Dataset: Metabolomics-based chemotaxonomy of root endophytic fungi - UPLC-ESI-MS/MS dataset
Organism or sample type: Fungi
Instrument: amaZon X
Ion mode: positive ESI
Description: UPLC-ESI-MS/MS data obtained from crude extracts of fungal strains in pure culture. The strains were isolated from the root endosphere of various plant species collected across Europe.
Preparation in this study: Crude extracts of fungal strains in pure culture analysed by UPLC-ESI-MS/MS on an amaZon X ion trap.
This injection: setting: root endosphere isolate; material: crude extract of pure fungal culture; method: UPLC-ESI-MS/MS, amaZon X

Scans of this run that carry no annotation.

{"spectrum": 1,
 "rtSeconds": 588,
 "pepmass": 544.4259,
 "mz": [526.346, 527.314, 508.292, 424.214, 524.175, 409.107, 525.178, 370.967, 377.130, 394.097, 509.163, 393.119, 327.060, 526.015, 498.312, 410.064, 425.273, 403.003, 411.085, 471.987, 413.930, 497.027, 338.092, 492.220, 512.248, 496.211, 519.961, 440.823, 226.044, 403.972, 439.682, 375.053, 402.000, 356.108, 364.733, 336.966],
 "height": [100, 92, 91, 63, 54, 50, 48, 42, 39, 39, 36, 34, 28, 25, 25, 25, 24, 22, 21, 21, 21, 19, 17, 17, 16, 15, 15, 14, 14, 14, 13, 13, 13, 13, 13, 13]}

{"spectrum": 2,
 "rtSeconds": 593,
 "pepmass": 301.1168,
 "mz": [245.053, 197.053, 245.928, 299.116, 253.084, 231.022, 240.053, 281.991, 180.990, 217.083, 135.021, 282.188],
 "height": [100, 60, 28, 24, 24, 23, 22, 13, 11, 6, 5, 5]}

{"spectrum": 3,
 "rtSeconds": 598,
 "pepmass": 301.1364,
 "mz": [282.065, 244.930, 188.180, 210.959, 270.864, 212.927, 110.986],
 "height": [100, 68, 59, 34, 22, 21, 9]}

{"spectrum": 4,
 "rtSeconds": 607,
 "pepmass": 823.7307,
 "mz": [623.234, 569.184, 751.323, 769.333, 423.046, 677.282, 624.236, 695.299, 477.149, 752.330, 770.393, 817.542, 369.022, 803.449, 678.316, 816.523, 802.421, 570.152, 424.061, 551.231, 696.308, 641.297, 605.242, 440.996, 625.231, 495.094, 753.313],
 "height": [100, 58, 57, 57, 39, 38, 28, 26, 23, 21, 19, 16, 16, 14, 11, 11, 9, 9, 8, 8, 8, 8, 7, 7, 7, 6, 6]}

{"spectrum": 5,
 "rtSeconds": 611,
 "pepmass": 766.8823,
 "mz": [749.398, 750.390, 291.137, 335.093, 705.397, 247.178, 317.084, 334.809, 617.332],
 "height": [100, 29, 19, 8, 6, 6, 5, 5, 5]}

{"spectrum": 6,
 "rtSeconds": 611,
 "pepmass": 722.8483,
 "mz": [705.372, 706.367, 291.094, 335.097, 661.379, 704.932, 617.267, 579.221, 247.087, 308.994],
 "height": [100, 24, 19, 11, 8, 8, 6, 5, 4, 4]}

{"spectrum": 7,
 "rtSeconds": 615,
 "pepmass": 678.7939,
 "mz": [661.347, 291.127, 662.339, 535.215, 335.071, 573.289, 485.175],
 "height": [100, 20, 19, 6, 6, 5, 5]}

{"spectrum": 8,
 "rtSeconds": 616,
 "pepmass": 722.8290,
 "mz": [705.374, 291.099, 706.465, 335.044, 579.231, 706.150, 617.302, 247.082, 704.297, 264.956, 218.878, 298.998, 662.452, 305.022],
 "height": [100, 24, 20, 9, 9, 8, 8, 5, 5, 5, 5, 5, 4, 4]}

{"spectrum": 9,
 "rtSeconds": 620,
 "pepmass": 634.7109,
 "mz": [617.315, 618.305, 596.475, 291.052, 614.460, 335.045, 529.214, 491.117],
 "height": [100, 15, 12, 9, 9, 9, 5, 4]}

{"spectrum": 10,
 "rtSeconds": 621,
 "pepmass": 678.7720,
 "mz": [661.374, 662.312, 335.070, 291.058, 660.760, 535.201, 640.409, 617.308, 235.017, 573.347],
 "height": [100, 21, 13, 9, 7, 7, 6, 4, 4, 4]}

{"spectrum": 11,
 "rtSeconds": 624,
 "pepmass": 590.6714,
 "mz": [573.256, 574.163, 291.126, 447.015, 485.102],
 "height": [100, 14, 13, 11, 4]}

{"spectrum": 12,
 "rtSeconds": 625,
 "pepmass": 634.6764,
 "mz": [617.306, 618.279, 291.090, 491.123, 614.473, 596.503, 335.051, 573.296],
 "height": [100, 19, 12, 9, 8, 7, 5, 5]}

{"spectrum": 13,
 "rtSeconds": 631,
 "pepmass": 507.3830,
 "mz": [380.987, 421.002, 242.975, 488.087, 382.001, 422.057, 349.065, 286.980, 170.925, 258.990, 154.978, 198.992, 299.053, 214.991],
 "height": [100, 52, 17, 14, 13, 12, 11, 11, 10, 10, 8, 6, 5, 4]}

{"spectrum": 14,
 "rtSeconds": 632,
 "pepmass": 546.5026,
 "mz": [529.219, 530.184, 403.039, 335.013],
 "height": [100, 26, 11, 6]}

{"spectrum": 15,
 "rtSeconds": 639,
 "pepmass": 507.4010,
 "mz": [285.077, 381.087, 348.954, 487.129, 361.136, 460.157, 350.011, 477.095, 489.254, 481.977, 242.940, 457.071, 492.019, 299.077, 458.900, 490.223, 357.005, 396.041, 420.950, 259.002, 491.088, 367.772, 286.997, 243.928, 452.827, 470.328, 421.983, 286.091, 468.875, 443.030, 488.155, 298.848, 255.990, 229.107, 451.803, 357.962],
 "height": [100, 74, 64, 63, 39, 36, 34, 30, 29, 27, 26, 25, 25, 24, 24, 22, 22, 21, 20, 20, 20, 19, 19, 18, 18, 17, 16, 16, 15, 15, 15, 15, 15, 14, 14, 14]}

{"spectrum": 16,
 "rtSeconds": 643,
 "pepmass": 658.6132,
 "mz": [640.306, 584.298, 641.305, 585.262, 639.331, 638.232, 285.173],
 "height": [100, 64, 37, 18, 9, 7, 5]}

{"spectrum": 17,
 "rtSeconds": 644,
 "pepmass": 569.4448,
 "mz": [553.235, 551.218, 295.158, 435.006, 388.973, 418.975, 371.025, 294.185, 552.013, 389.991, 549.306, 552.925, 427.083, 550.391, 549.778, 283.048, 509.032, 265.071, 285.036, 471.711, 532.347, 522.773, 160.974, 415.099, 465.131, 539.167, 441.918, 506.196, 526.245, 539.959, 243.053, 502.866, 399.178, 407.084, 421.168, 535.106],
 "height": [100, 43, 35, 31, 30, 26, 24, 24, 19, 18, 18, 16, 14, 13, 13, 12, 11, 11, 10, 9, 9, 9, 9, 9, 8, 8, 8, 8, 8, 8, 7, 7, 7, 7, 6, 6]}

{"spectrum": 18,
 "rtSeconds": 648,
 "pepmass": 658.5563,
 "mz": [641.413, 640.303, 459.050, 584.264, 639.122, 642.404, 460.102, 638.457, 314.943, 585.248, 637.837, 638.674, 309.003, 582.260, 597.265, 415.125, 441.027, 639.369, 514.184, 353.006, 355.076, 553.333, 265.039, 465.146, 270.966, 555.139, 415.938, 371.020, 414.211, 622.340, 614.435, 625.210, 494.678, 282.005, 344.121, 557.275],
 "height": [100, 55, 41, 25, 22, 21, 19, 17, 12, 10, 9, 8, 8, 8, 8, 6, 6, 6, 6, 6, 6, 5, 5, 5, 5, 5, 5, 5, 5, 5, 5, 5, 4, 4, 4, 4]}

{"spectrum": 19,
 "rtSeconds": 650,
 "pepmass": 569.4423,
 "mz": [553.237, 371.072, 295.118, 294.192, 549.247, 314.936, 465.220, 434.992, 551.315, 523.125, 532.979, 177.047, 483.065, 550.196, 551.052, 531.414, 549.424, 532.270, 552.396, 510.038, 549.918],
 "height": [100, 30, 27, 25, 18, 9, 9, 7, 7, 6, 6, 6, 5, 5, 5, 5, 5, 5, 5, 4, 4]}

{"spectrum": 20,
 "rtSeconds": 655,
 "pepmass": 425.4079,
 "mz": [407.132, 365.014, 408.145, 404.942, 281.020, 405.135, 245.101, 325.059, 389.104, 327.030, 369.111, 390.102, 282.934, 406.143, 267.042, 320.997, 196.941, 311.082, 354.953, 379.135, 337.018, 235.121, 159.005, 228.836, 279.212, 351.084, 397.273, 246.062, 340.952, 296.978, 121.035, 374.103, 308.998, 272.988, 260.178, 265.070],
 "height": [100, 73, 33, 13, 11, 10, 10, 10, 10, 9, 9, 8, 8, 8, 7, 7, 7, 7, 7, 7, 6, 6, 6, 6, 6, 6, 6, 5, 5, 5, 5, 5, 5, 5, 5, 5]}

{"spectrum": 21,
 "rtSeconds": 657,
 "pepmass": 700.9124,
 "mz": [682.650, 683.609, 664.627, 665.629, 646.688],
 "height": [100, 52, 23, 8, 5]}

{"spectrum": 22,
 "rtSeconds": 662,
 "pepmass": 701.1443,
 "mz": [682.624, 683.598, 664.618, 665.631, 646.606, 282.152],
 "height": [100, 58, 15, 6, 5, 4]}

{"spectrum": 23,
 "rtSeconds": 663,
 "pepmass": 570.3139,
 "mz": [371.032, 553.280, 372.057, 554.286, 283.011, 327.066],
 "height": [100, 22, 13, 4, 4, 4]}

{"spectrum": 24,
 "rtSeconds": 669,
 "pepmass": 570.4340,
 "mz": [371.027, 553.156, 372.106, 553.352, 554.220, 327.113, 551.235, 552.321, 550.262, 282.935, 177.028],
 "height": [100, 30, 13, 13, 12, 7, 6, 4, 4, 4, 4]}

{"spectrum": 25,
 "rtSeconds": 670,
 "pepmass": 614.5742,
 "mz": [415.044, 597.280, 595.283, 598.325, 416.035, 596.130, 579.193, 594.308, 397.001, 327.024, 370.788, 308.975, 264.998, 596.517, 425.038, 572.210, 327.936, 487.157, 576.551, 328.143, 597.974, 581.305, 283.029, 220.962, 500.980, 552.930],
 "height": [100, 79, 19, 17, 13, 11, 10, 10, 10, 9, 8, 7, 6, 6, 6, 6, 5, 5, 5, 5, 5, 4, 4, 4, 4, 4]}

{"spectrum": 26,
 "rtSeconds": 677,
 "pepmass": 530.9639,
 "mz": [411.161, 451.150, 412.210, 497.191, 479.152, 238.926, 498.162],
 "height": [100, 23, 17, 13, 9, 5, 5]}

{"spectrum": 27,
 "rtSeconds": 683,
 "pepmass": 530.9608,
 "mz": [511.249, 411.135, 512.280, 479.089, 513.226, 497.099, 483.050, 495.203, 329.116, 397.125, 510.870, 451.199, 457.963, 485.165, 395.123, 477.139, 480.207, 412.095, 291.110, 429.073, 413.029, 421.110, 455.007, 425.060, 381.052, 510.244, 496.190, 338.987, 388.114, 302.962, 250.978, 498.107, 209.001, 344.122, 325.145, 506.900],
 "height": [100, 35, 32, 27, 27, 26, 24, 23, 20, 19, 18, 17, 15, 14, 14, 14, 13, 13, 12, 11, 11, 10, 10, 10, 9, 9, 9, 9, 8, 8, 8, 8, 8, 8, 8, 8]}

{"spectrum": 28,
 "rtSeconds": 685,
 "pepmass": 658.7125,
 "mz": [640.338, 641.287, 638.477, 459.096, 639.405, 376.120, 370.921, 625.262, 377.040, 460.109, 611.332, 431.028, 599.198, 447.085, 620.369, 319.003, 597.767, 384.984, 623.394, 497.280, 465.255, 639.061, 568.472, 622.903, 315.062, 555.099, 443.209, 642.255, 454.002, 475.030, 429.834, 593.316, 310.076, 320.247, 546.460, 389.177],
 "height": [100, 100, 74, 62, 43, 20, 20, 19, 18, 17, 16, 15, 15, 14, 14, 13, 13, 13, 12, 12, 11, 11, 10, 10, 9, 9, 9, 9, 9, 9, 9, 9, 9, 9, 8, 8]}

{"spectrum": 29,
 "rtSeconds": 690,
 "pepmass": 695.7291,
 "mz": [416.945, 675.297, 401.024, 387.085, 677.417, 676.408, 693.387, 421.991, 679.312, 553.131, 657.336, 582.378, 323.078, 430.522, 408.043, 481.147, 317.142, 369.067, 677.047, 465.118, 639.275, 468.149, 635.188, 281.172, 370.959, 266.938, 418.033, 476.554, 665.262, 658.265, 450.053, 640.445, 538.991, 619.247, 601.241, 651.155],
 "height": [100, 97, 92, 68, 47, 43, 40, 36, 36, 36, 36, 36, 35, 32, 32, 31, 30, 30, 28, 27, 27, 26, 26, 25, 25, 25, 25, 24, 24, 23, 23, 22, 22, 21, 21, 20]}

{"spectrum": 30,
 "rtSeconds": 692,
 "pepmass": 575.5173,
 "mz": [455.167, 531.104, 413.224, 456.111, 495.174, 555.228, 538.181, 309.011, 556.210, 559.178, 411.123, 432.065, 557.341, 434.048, 426.164, 558.442, 557.119, 565.286, 280.839, 337.928, 553.710, 393.122, 263.171, 556.530, 553.118, 530.793, 205.116, 540.167, 340.147, 511.207, 283.078, 305.726, 445.011, 552.803, 396.925, 530.295],
 "height": [100, 41, 39, 38, 38, 29, 24, 24, 20, 19, 19, 18, 17, 17, 16, 16, 16, 15, 14, 14, 14, 13, 13, 13, 13, 13, 13, 12, 12, 12, 12, 12, 12, 12, 12, 11]}

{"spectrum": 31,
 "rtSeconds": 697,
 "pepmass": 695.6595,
 "mz": [693.435, 675.329, 653.287, 676.381, 429.934, 283.155, 636.504, 641.308, 677.420, 650.243, 602.367, 587.503, 657.169, 414.922, 546.010, 658.329, 684.493, 552.387, 676.106, 659.362, 377.015, 553.305, 678.293, 593.197, 441.050, 637.365, 483.084, 403.782, 438.110, 633.324, 639.364, 654.227, 284.133, 447.115, 478.209, 411.078],
 "height": [100, 36, 13, 12, 12, 12, 12, 9, 9, 8, 7, 7, 7, 6, 6, 6, 6, 6, 6, 6, 6, 5, 5, 5, 5, 5, 5, 4, 4, 4, 4, 4, 4, 4, 4, 4]}

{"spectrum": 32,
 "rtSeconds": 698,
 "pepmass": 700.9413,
 "mz": [682.700, 683.617, 664.635, 665.707, 683.108, 646.594, 282.223],
 "height": [100, 52, 18, 8, 7, 7, 4]}

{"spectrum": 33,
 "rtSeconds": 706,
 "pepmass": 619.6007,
 "mz": [601.223, 602.194, 603.217],
 "height": [100, 45, 15]}

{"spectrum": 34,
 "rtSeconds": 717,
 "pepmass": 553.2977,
 "mz": [418.979, 313.199, 239.111, 419.982, 386.110, 515.080, 533.222, 314.138, 536.282, 449.929, 535.213, 357.117, 238.848, 399.273, 482.240, 532.648, 271.059, 396.053, 421.095, 262.992, 412.991, 534.230, 489.054, 327.178, 425.460, 535.384, 492.928, 534.522, 394.772, 316.145, 355.896, 536.527, 256.931, 271.960, 543.177, 355.053],
 "height": [100, 33, 23, 20, 18, 14, 14, 13, 13, 12, 11, 10, 9, 9, 8, 8, 8, 7, 7, 7, 7, 7, 6, 6, 6, 6, 6, 5, 5, 5, 5, 5, 5, 5, 5, 5]}

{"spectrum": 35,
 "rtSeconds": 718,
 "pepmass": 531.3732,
 "mz": [397.086, 235.011, 411.017, 306.919, 398.199, 471.046, 364.100, 242.894, 489.990, 513.137, 511.214, 489.372, 488.850, 376.053, 491.861, 490.443, 405.085, 203.084, 469.884, 397.243, 411.966, 491.523, 315.127, 347.084, 278.945, 420.863, 237.102, 219.943, 365.015, 493.874, 316.241, 459.850, 514.223, 216.877, 497.100, 366.053],
 "height": [100, 96, 76, 76, 59, 39, 35, 34, 25, 22, 22, 21, 21, 21, 19, 19, 18, 16, 15, 15, 14, 14, 13, 13, 13, 12, 12, 12, 12, 12, 11, 11, 11, 11, 11, 10]}

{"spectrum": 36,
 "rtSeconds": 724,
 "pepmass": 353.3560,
 "mz": [336.122, 108.147, 261.147, 277.202, 335.115, 332.928, 259.084, 209.928, 270.022, 278.021, 137.084, 237.834, 232.834, 334.021, 301.771, 320.270, 199.084, 240.990, 124.866, 301.114, 280.083, 351.398],
 "height": [100, 77, 73, 63, 62, 56, 36, 28, 27, 26, 25, 25, 25, 24, 23, 23, 21, 21, 20, 16, 16, 13]}

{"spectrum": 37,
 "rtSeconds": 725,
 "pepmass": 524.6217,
 "mz": [359.064, 313.159, 360.021, 314.171, 479.142, 331.135, 481.057, 387.014, 358.077],
 "height": [100, 77, 38, 17, 9, 9, 7, 7, 6]}

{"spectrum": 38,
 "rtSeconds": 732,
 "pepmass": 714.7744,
 "mz": [696.410, 640.383, 697.378, 641.358, 694.545, 695.450, 666.400, 623.375, 313.163, 622.316, 638.331, 696.953, 310.003],
 "height": [100, 67, 27, 13, 11, 9, 7, 6, 5, 5, 5, 5, 4]}

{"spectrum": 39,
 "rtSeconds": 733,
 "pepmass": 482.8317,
 "mz": [355.056, 357.058, 423.110, 465.150, 282.989, 356.100, 407.042, 358.011, 463.097, 371.036, 228.123, 408.938, 451.079, 451.241, 272.203, 427.022, 413.088, 283.999, 408.257, 336.987, 447.147, 449.047, 411.116, 217.051, 247.076, 255.061, 466.204],
 "height": [100, 75, 19, 19, 17, 14, 13, 13, 11, 8, 7, 6, 6, 6, 6, 6, 5, 5, 5, 5, 5, 4, 4, 4, 4, 4, 4]}

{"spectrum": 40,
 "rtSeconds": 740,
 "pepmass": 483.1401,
 "mz": [355.081, 465.143, 463.148, 228.147, 357.136, 356.071, 409.015, 283.040, 272.241, 296.175, 465.997, 407.971, 406.961, 300.157, 464.109, 309.992, 255.100, 408.166, 447.181, 464.659, 282.207, 353.018, 324.900, 463.542, 424.160, 200.040, 313.194, 466.210, 311.044, 405.084, 421.064, 442.172, 396.874, 415.178, 469.165, 468.304],
 "height": [100, 98, 37, 33, 30, 26, 26, 25, 21, 16, 16, 12, 12, 11, 11, 11, 11, 10, 9, 9, 8, 7, 7, 7, 7, 7, 6, 6, 6, 6, 6, 6, 6, 6, 6, 6]}
